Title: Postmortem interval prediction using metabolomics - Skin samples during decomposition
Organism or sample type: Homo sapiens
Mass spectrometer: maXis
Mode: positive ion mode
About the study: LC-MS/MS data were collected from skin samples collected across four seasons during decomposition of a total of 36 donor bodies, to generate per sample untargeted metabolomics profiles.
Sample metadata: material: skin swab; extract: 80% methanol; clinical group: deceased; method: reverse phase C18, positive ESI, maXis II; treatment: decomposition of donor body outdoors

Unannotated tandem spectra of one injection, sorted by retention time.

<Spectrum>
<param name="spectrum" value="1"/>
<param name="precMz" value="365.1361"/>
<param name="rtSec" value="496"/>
<m_z>365.141 243.098 247.250 345.267 363.280 363.322 291.290 163.161 363.247 349.354</m_z>
<y>100 6 3 3 3 3 3 2 2 2</y>
</Spectrum>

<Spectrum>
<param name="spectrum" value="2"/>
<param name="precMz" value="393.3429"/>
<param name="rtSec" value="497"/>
<m_z>393.348 255.209 253.196 295.201 201.161 175.153 141.118 391.324 109.103 187.153 109.052 279.218 95.085 85.093 309.231 157.106 97.104 215.143 261.251 165.149 331.333 133.103 154.170 162.092 267.215 296.250 333.259 387.798</m_z>
<y>100 32 29 27 27 25 22 21 20 20 19 18 18 18 18 17 17 17 17 17 17 16 16 15 15 15 15 15</y>
</Spectrum>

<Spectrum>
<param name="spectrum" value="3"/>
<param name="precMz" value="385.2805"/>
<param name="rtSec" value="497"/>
<m_z>385.280 99.082 277.258 209.156 142.123 229.156 104.968 383.297 135.120 337.048 207.146 369.311 383.354 383.156</m_z>
<y>100 23 19 18 17 15 13 13 13 13 12 12 11 10</y>
</Spectrum>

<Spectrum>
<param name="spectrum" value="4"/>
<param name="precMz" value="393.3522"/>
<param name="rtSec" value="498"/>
<m_z>215.171 255.188 198.137 147.120 201.159 141.167 267.189 95.083 255.212 173.114 83.067 157.102 146.100 189.158 273.274 268.198 271.241 221.214 253.195 323.281 107.085 158.104 301.297 310.259 97.102 179.166 199.143 173.135</m_z>
<y>100 63 55 52 49 48 48 45 45 44 43 43 41 41 41 40 40 39 39 39 38 38 38 38 37 37 37 35</y>
</Spectrum>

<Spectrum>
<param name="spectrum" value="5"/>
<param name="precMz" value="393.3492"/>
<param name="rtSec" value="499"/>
<m_z>83.090 157.109 255.206 323.286 241.196 196.128 209.098 309.168 197.126 253.207 156.054 205.186 377.332 299.253 377.228 391.199 189.112 95.084 149.020 289.225 163.147 199.139 139.149 83.070 225.159 285.216 298.257 391.302</m_z>
<y>100 43 39 39 37 35 34 34 33 33 32 31 31 31 30 30 29 28 28 27 27 26 25 25 23 23 23 23</y>
</Spectrum>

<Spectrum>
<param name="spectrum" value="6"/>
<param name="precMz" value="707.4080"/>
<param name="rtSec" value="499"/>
<m_z>117.095 651.345 233.176 365.137 262.190 157.119 175.134 577.250 115.074 450.221 449.213 97.062 652.367 705.500 425.291 591.480 505.255 705.411 307.107 483.364 101.065 177.139 359.156 233.211 705.551 344.264 355.246 521.218</m_z>
<y>100 71 65 65 51 50 45 33 33 31 29 28 27 27 25 24 24 23 23 23 22 22 22 21 21 21 20 20</y>
</Spectrum>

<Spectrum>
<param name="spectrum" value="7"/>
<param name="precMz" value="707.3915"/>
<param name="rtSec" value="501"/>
<m_z>707.399 117.092 365.130 175.132 233.173 234.179 651.340 651.297 115.081 309.210 705.494 251.182 705.457 292.227 177.140 542.503 349.265 291.217 173.097 423.342 652.342 578.260 303.202 705.536 274.205 435.203 501.349 421.348</m_z>
<y>100 34 31 24 22 17 17 16 15 11 11 10 10 10 9 9 9 9 9 8 8 8 8 8 8 7 7 7</y>
</Spectrum>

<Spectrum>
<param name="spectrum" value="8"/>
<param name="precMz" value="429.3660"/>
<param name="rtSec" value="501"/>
<m_z>427.344 429.368 411.353 395.368 409.318 393.359 381.346 427.392 281.224 393.288 203.155 267.173 311.226 197.135 211.139 280.221 365.304 163.148 90.055 285.222 133.069 185.118 309.222 113.128 252.180 164.151 185.149 229.162</m_z>
<y>100 97 39 34 31 24 24 24 23 21 19 18 18 18 17 16 15 15 15 15 14 14 14 14 14 13 13 13</y>
</Spectrum>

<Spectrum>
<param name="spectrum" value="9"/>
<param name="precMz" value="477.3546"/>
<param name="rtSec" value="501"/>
<m_z>477.350 437.345 186.152 297.236 211.130 280.246 455.352 193.080 191.096 338.112 279.225 458.385 441.327 434.283 221.999 231.148 393.287 403.489 457.389 475.353 475.787 233.106 475.425</m_z>
<y>100 14 8 8 8 7 7 7 7 7 6 6 6 5 5 5 5 4 4 3 3 2 2</y>
</Spectrum>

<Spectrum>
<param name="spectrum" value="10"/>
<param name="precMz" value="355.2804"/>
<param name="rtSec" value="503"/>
<m_z>355.277 353.259 269.257 312.246 101.068 101.091 332.298 314.326</m_z>
<y>100 41 23 20 18 12 12 11</y>
</Spectrum>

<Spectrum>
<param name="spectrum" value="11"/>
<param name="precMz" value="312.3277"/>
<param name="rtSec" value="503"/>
<m_z>312.324 170.177 293.229 310.211 135.114 294.285 283.324 199.989 149.053</m_z>
<y>100 8 6 5 5 4 4 3 3</y>
</Spectrum>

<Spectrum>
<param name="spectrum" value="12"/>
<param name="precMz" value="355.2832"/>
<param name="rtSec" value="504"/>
<m_z>355.288 97.100 282.316 237.222 157.123 314.325 353.195 223.202 353.272 353.238 125.127 331.347 339.347 148.126 353.751 312.334 338.768</m_z>
<y>100 37 28 19 18 18 17 16 15 15 14 14 12 12 11 8 8</y>
</Spectrum>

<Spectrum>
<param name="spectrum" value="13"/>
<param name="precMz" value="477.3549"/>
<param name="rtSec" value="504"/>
<m_z>143.116 475.300 461.353 109.096 475.411 223.128 207.212 411.323 399.025 463.396 475.262 339.703 307.161 435.353 85.102 195.104 378.320 134.957 279.228 441.385 415.322 435.250 459.424</m_z>
<y>100 91 81 76 65 62 61 61 60 59 55 54 52 52 51 51 51 48 48 48 44 43 39</y>
</Spectrum>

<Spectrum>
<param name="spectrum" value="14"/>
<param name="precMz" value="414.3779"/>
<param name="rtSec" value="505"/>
<m_z>414.376 395.359 159.117 396.357 121.099 213.161 412.363 173.130 161.137 147.110 159.096 171.114 247.248 177.121 255.210 201.153 133.104 175.151 111.125 227.165 149.103 176.122 163.152 161.100 301.121 175.116 177.163 187.130</m_z>
<y>100 95 52 50 38 38 37 32 29 28 28 28 27 26 22 21 21 18 17 17 17 16 15 14 14 14 14 14</y>
</Spectrum>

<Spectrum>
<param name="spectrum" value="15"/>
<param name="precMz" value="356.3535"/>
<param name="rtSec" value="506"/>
<m_z>107.083 93.074 319.889 163.148 125.139 331.308 321.303 97.099 303.305 240.061 339.135 338.332 321.947</m_z>
<y>100 92 85 82 75 67 64 63 63 62 56 37 21</y>
</Spectrum>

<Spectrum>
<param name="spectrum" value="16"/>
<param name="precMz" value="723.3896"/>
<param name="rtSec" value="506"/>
<m_z>723.392 667.335 721.419 555.203 611.280 465.213 668.343 611.236 499.135 612.245 421.230 481.136 537.191 425.063 665.355 363.138 365.155 522.271 557.216 720.469 521.208 621.315 556.198 721.558 521.267 115.066 279.126 721.534</m_z>
<y>100 12 6 6 5 3 3 3 3 3 3 3 3 2 2 2 2 2 2 2 2 2 2 2 1 1 1 1</y>
</Spectrum>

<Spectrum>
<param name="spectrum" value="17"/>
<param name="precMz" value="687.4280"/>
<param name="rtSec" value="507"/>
<m_z>297.033 483.223 427.160 223.025 685.505 251.013 425.154 481.206 557.296 249.001 225.031 371.094 315.037 484.243 175.134 117.084 261.107 269.026 179.044 220.993 483.187 175.053 613.362 241.038 97.060 207.028 233.086 485.214</m_z>
<y>100 90 79 60 52 50 39 38 38 37 35 35 34 32 31 31 30 29 25 25 25 24 24 23 22 22 22 22</y>
</Spectrum>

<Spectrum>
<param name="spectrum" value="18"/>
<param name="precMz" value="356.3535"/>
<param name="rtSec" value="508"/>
<m_z>314.334 354.338 178.161 164.073 283.284 350.324 321.265 199.173 348.204</m_z>
<y>100 84 83 67 64 63 48 43 37</y>
</Spectrum>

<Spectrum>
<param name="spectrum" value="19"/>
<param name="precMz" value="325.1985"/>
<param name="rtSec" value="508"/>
<m_z>325.194 323.322 251.198 223.126 251.259 266.223 238.210 269.146 323.117 285.707</m_z>
<y>100 15 9 9 8 8 7 7 4 3</y>
</Spectrum>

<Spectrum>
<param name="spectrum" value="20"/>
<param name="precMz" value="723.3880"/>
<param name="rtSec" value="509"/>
<m_z>723.390 667.328 499.140 555.210 593.239 721.408 556.197 421.218 521.270 721.475 611.250 594.273 669.330 721.514 721.374 668.357 338.113 410.327 624.441 323.163 335.236 522.264 482.142 481.139 448.295 123.111 537.094 538.172</m_z>
<y>100 14 4 4 4 4 4 4 3 3 3 3 3 3 3 2 2 2 2 2 2 2 2 2 2 2 2 2</y>
</Spectrum>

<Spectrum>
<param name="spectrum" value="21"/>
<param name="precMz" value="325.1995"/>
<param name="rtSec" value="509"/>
<m_z>325.196 323.334 181.126 308.245 205.203 307.299 269.138</m_z>
<y>100 12 11 11 8 8 5</y>
</Spectrum>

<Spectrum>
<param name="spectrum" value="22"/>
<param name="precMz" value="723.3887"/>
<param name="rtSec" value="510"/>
<m_z>723.387 667.306 611.254 522.283 499.134 555.201 721.423 421.221 109.063 537.203 721.512 234.230 238.167 388.263 537.099 175.131 117.068 481.118 498.406 546.514 163.072 283.093 611.155 189.129 227.102 447.037 447.306 333.007</m_z>
<y>100 11 7 6 6 6 5 5 4 4 4 4 4 4 4 3 3 3 3 3 3 3 3 3 3 3 3 3</y>
</Spectrum>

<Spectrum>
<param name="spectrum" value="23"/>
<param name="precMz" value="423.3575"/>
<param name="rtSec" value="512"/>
<m_z>421.339 349.198 191.181 217.199 207.164 283.239 293.110 406.356 421.402 127.115 216.170 180.963 245.255 407.328 189.118 231.223 237.058 368.189 140.080 206.196 367.180 403.361 339.270 220.104 249.149 107.084 294.115 195.144</m_z>
<y>100 68 67 67 63 50 50 47 44 43 43 40 40 40 39 37 37 37 36 36 36 36 35 33 33 31 31 31</y>
</Spectrum>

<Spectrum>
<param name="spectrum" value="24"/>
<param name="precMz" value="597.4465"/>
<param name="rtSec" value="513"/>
<m_z>423.364 424.365 423.300 425.368 287.246 205.201 595.442 309.283 297.243 241.176 121.069 299.260 423.271 595.400 425.319 405.279 412.381 367.297 406.336 175.111 215.179 215.144 267.197 581.338 379.124 99.048 424.417 548.412</m_z>
<y>100 47 26 13 13 11 11 11 11 10 10 10 10 10 9 9 9 8 8 8 8 7 7 7 7 7 7 7</y>
</Spectrum>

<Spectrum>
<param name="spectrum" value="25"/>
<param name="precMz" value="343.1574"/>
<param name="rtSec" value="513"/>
<m_z>163.074 105.028 307.191 105.006 341.244 341.139 173.052 166.032</m_z>
<y>100 31 21 15 11 9 5 5</y>
</Spectrum>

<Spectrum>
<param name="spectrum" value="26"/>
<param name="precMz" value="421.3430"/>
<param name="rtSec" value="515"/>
<m_z>421.349 217.157 243.176 231.182 121.100 180.992 145.108 180.968 259.194 173.140 225.168 419.348 215.136 403.354 339.230 377.313 257.174 213.163 251.160 218.162 127.111 191.136 293.254 93.066 216.204 251.232 283.230 163.158</m_z>
<y>100 23 18 16 14 14 13 13 12 11 11 10 10 9 9 9 9 9 9 8 8 8 8 8 8 8 8 7</y>
</Spectrum>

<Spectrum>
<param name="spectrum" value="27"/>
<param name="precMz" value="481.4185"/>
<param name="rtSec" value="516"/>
<m_z>163.148 263.242 479.355 171.137 165.128 165.154 110.106 219.197 94.074 151.122 191.172 139.104 307.298 97.087 111.077 133.103 183.171 192.147 126.131 183.103 440.320 227.163 109.091 177.091 95.085 111.123 197.159 237.175</m_z>
<y>100 72 45 36 34 33 28 27 27 26 25 24 24 23 23 22 21 21 20 20 20 20 19 19 18 18 18 18</y>
</Spectrum>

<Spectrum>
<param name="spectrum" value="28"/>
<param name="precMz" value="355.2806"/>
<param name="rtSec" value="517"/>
<m_z>355.280 243.180 177.111 285.122 280.024 353.268</m_z>
<y>100 19 12 10 9 8</y>
</Spectrum>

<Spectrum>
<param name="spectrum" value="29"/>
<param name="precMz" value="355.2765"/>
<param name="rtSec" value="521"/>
<m_z>355.281 353.346 353.282 177.145 125.095 165.168 213.181 284.254 322.291 351.837</m_z>
<y>100 19 15 13 13 13 10 9 9 4</y>
</Spectrum>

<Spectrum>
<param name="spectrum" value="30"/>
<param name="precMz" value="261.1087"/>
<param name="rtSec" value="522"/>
<m_z>261.107 107.923</m_z>
<y>100 5</y>
</Spectrum>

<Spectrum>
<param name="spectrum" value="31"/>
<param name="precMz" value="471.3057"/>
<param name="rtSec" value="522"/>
<m_z>471.306 97.099 469.358 139.065 280.238 431.372 210.219 133.107 175.008 175.149 211.200 429.372 167.105 435.443 171.179 219.100 395.384 344.226 468.299 165.121 269.221 225.189 265.228 411.362 427.368 455.302 335.309 436.459</m_z>
<y>100 16 14 8 8 8 7 7 7 7 7 7 7 6 6 6 6 5 5 5 5 4 4 4 4 4 4 4</y>
</Spectrum>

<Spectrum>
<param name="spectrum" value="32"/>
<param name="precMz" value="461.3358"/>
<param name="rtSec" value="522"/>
<m_z>303.222 95.087 459.304 299.019 207.108 136.127 111.076 444.361 109.058 157.121 177.132 442.388 459.348 177.161 207.206 418.377 317.297 187.017 423.348 339.349 95.130 304.236</m_z>
<y>100 60 59 55 48 45 44 44 40 38 37 37 37 36 36 31 30 22 21 18 14 10</y>
</Spectrum>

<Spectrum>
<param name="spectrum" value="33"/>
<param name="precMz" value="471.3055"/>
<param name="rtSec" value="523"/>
<m_z>471.311 111.122 185.063 453.408 395.331 211.173 151.155 451.345 431.372 269.290 429.363 469.370 429.306 341.243 213.107 396.353 215.099 349.237 417.415 161.124 453.263 355.304 370.276 395.274 337.134</m_z>
<y>100 30 25 22 19 19 19 16 15 14 13 12 12 11 10 10 10 10 10 9 9 7 7 6 6</y>
</Spectrum>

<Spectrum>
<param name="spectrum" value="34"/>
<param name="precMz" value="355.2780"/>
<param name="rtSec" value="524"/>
<m_z>284.291 353.218 319.231 223.218 240.073</m_z>
<y>100 64 60 49 40</y>
</Spectrum>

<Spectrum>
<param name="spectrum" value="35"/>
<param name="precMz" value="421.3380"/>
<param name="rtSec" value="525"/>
<m_z>421.336 217.168 419.336 293.103 174.136 339.291 189.164 180.984 217.141 173.126 133.101 187.146 173.097 362.279 229.195 403.286 190.169 267.198 311.119 107.087 199.122 133.057 307.193 363.308 278.256 219.141 127.134 350.266</m_z>
<y>100 38 27 24 22 14 14 14 14 13 13 12 12 11 11 11 10 10 10 9 9 9 9 9 8 8 8 7</y>
</Spectrum>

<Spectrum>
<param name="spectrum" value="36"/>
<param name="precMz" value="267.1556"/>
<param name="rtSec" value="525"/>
<m_z>267.153 211.109 97.101</m_z>
<y>100 11 3</y>
</Spectrum>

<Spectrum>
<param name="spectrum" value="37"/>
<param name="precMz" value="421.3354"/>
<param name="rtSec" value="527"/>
<m_z>421.336 217.162 205.142 149.010 419.332 279.162 151.088 175.153 216.181 113.125 127.108 365.322 187.072 141.097 261.107 227.181 76.023 133.075 191.111 246.234 349.151 283.213 383.381 191.180 121.103 337.092 97.057 190.170</m_z>
<y>100 21 20 19 18 17 17 16 15 15 15 15 14 13 13 13 13 13 13 12 12 12 12 12 11 11 11 11</y>
</Spectrum>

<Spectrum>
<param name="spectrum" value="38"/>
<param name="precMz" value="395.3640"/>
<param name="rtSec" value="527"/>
<m_z>395.365 393.331 221.233 301.294 177.172 121.104 197.131 111.119 105.074 255.207 145.078 151.146 127.036 393.229 161.133 243.194 239.151 117.070 148.126 109.100 171.140 144.891 160.124 99.114 137.133 175.150 183.085 219.209</m_z>
<y>100 39 17 15 15 14 13 13 13 13 12 11 11 10 10 10 9 9 9 9 9 9 8 8 8 8 8 8</y>
</Spectrum>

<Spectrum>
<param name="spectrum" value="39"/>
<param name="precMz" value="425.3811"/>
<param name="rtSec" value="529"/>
<m_z>423.331 423.366 205.201 425.384 407.323 294.145 407.371 237.058 143.089 203.183 408.327 408.381 165.158 285.218 327.222 191.179 152.992 217.189 231.211 255.157 301.299 109.099 289.256 219.211 124.124 220.184 409.276 255.056</m_z>
<y>100 81 73 72 67 61 51 49 44 42 41 39 38 38 38 36 36 36 36 36 36 35 35 33 32 32 32 32</y>
</Spectrum>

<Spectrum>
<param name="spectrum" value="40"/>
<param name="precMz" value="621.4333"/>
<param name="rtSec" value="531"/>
<m_z>621.434 619.496 619.556 185.160 618.415 495.286 618.443 602.940 311.944 303.235 283.229 121.099 216.135 121.066 262.235 329.159 153.094 416.414 311.216 336.176 618.315 196.111 449.319 456.260 85.104 618.516 405.363 443.334</m_z>
<y>100 16 7 7 6 5 4 4 4 4 4 3 3 3 3 3 3 3 3 3 3 3 3 3 3 3 3 3</y>
</Spectrum>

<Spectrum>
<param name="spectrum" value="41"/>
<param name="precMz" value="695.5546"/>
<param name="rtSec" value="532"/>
<m_z>693.517 117.091 233.171 693.564 505.337 692.526 115.078 175.133 87.044 215.147 447.262 99.075 693.475 141.126 467.260 421.317 389.261 505.306 677.597 197.119 93.072 349.262 253.188 563.387 76.082 448.234 462.372 399.282</m_z>
<y>100 67 58 47 43 41 39 36 35 33 32 32 29 28 27 27 25 25 25 24 24 23 22 22 22 22 22 21</y>
</Spectrum>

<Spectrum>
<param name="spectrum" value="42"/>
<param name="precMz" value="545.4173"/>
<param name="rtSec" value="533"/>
<m_z>545.417 261.143 255.231 262.157 162.058 199.174 211.152 337.106 305.155 337.031 207.133 117.092 385.345 412.372 115.040 197.147 261.099 265.079 543.392 407.304 427.294 214.183 261.062 441.353 449.303 111.077 161.795 448.314</m_z>
<y>100 97 14 14 12 11 11 11 10 10 9 9 9 8 8 7 7 7 6 6 6 6 6 6 6 5 5 5</y>
</Spectrum>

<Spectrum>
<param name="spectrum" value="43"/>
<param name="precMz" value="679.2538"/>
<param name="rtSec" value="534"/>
<m_z>365.136 337.109 366.140 338.109 677.531 677.478 552.329 337.058 187.152 275.204 213.133 625.507 261.088 223.108 221.109 676.513 363.242 365.053 677.583 156.101 241.175 646.589 223.133 309.223 378.326 109.068 271.160 308.220</m_z>
<y>100 65 30 18 12 11 10 9 9 9 8 8 7 7 7 7 7 7 7 7 7 7 6 6 6 6 6 6</y>
</Spectrum>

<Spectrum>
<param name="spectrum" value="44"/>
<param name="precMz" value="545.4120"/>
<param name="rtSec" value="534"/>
<m_z>545.410 261.147 261.124 337.116 255.227 189.121 123.117 185.092 289.233 469.325 233.075 173.147 543.363 262.161 440.347 405.204 211.194 339.103 406.233 138.140 447.384 491.328 250.153 528.491 291.212 503.319 262.138 543.321</m_z>
<y>100 52 26 23 19 16 14 14 13 11 10 10 10 10 10 9 9 9 9 8 8 8 7 7 7 7 6 6</y>
</Spectrum>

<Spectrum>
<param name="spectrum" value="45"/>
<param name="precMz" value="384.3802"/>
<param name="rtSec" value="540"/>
<m_z>301.254 338.338 365.384 287.195 298.336 382.350 161.097 339.330</m_z>
<y>100 85 72 66 64 63 60 19</y>
</Spectrum>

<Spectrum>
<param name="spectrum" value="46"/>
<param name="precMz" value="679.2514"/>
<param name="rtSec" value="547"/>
<m_z>365.136 337.106 366.143 677.550 677.443 677.589 365.003 676.615 338.084 225.090 367.135 241.219 325.261 309.025 365.043 643.404 153.076 99.050 173.097 367.311 451.280 219.166 273.144 477.401 351.218 392.251 401.237 159.132</m_z>
<y>100 60 17 12 11 11 8 7 7 6 6 6 6 5 5 5 5 5 5 5 5 5 5 5 5 4 4 4</y>
</Spectrum>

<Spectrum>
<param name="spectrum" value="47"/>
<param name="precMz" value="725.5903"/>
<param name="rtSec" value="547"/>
<m_z>725.593 723.532 262.252 723.600 233.179 722.605 411.359 412.361 546.507 722.568 443.359 441.318 232.158 199.176 291.228 283.261 307.260 195.141 287.239 722.637 295.220 116.085 309.281 280.265 115.075 182.177 487.325 189.147</m_z>
<y>100 10 5 4 3 3 3 3 3 3 3 3 3 3 3 3 3 2 2 2 2 2 2 2 2 2 2 2</y>
</Spectrum>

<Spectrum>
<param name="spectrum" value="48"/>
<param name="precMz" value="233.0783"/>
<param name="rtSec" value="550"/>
<m_z>109.353</m_z>
<y>100</y>
</Spectrum>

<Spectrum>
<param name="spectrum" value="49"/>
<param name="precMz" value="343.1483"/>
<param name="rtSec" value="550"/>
<m_z>163.074 229.114 91.051 163.026 105.031 341.202 341.054 341.269 289.222 168.078 165.150</m_z>
<y>100 12 12 12 12 12 11 10 10 8 5</y>
</Spectrum>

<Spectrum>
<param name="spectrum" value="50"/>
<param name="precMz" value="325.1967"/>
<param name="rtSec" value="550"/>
<m_z>325.196 269.134 284.278 307.193 323.119 306.227</m_z>
<y>100 25 19 19 18 16</y>
</Spectrum>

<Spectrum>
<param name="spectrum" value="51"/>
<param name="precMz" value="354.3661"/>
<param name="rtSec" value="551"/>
<m_z>354.370 352.232 243.254 278.226 116.102 182.138 284.292 352.346 337.263</m_z>
<y>100 3 3 3 3 3 2 2 2</y>
</Spectrum>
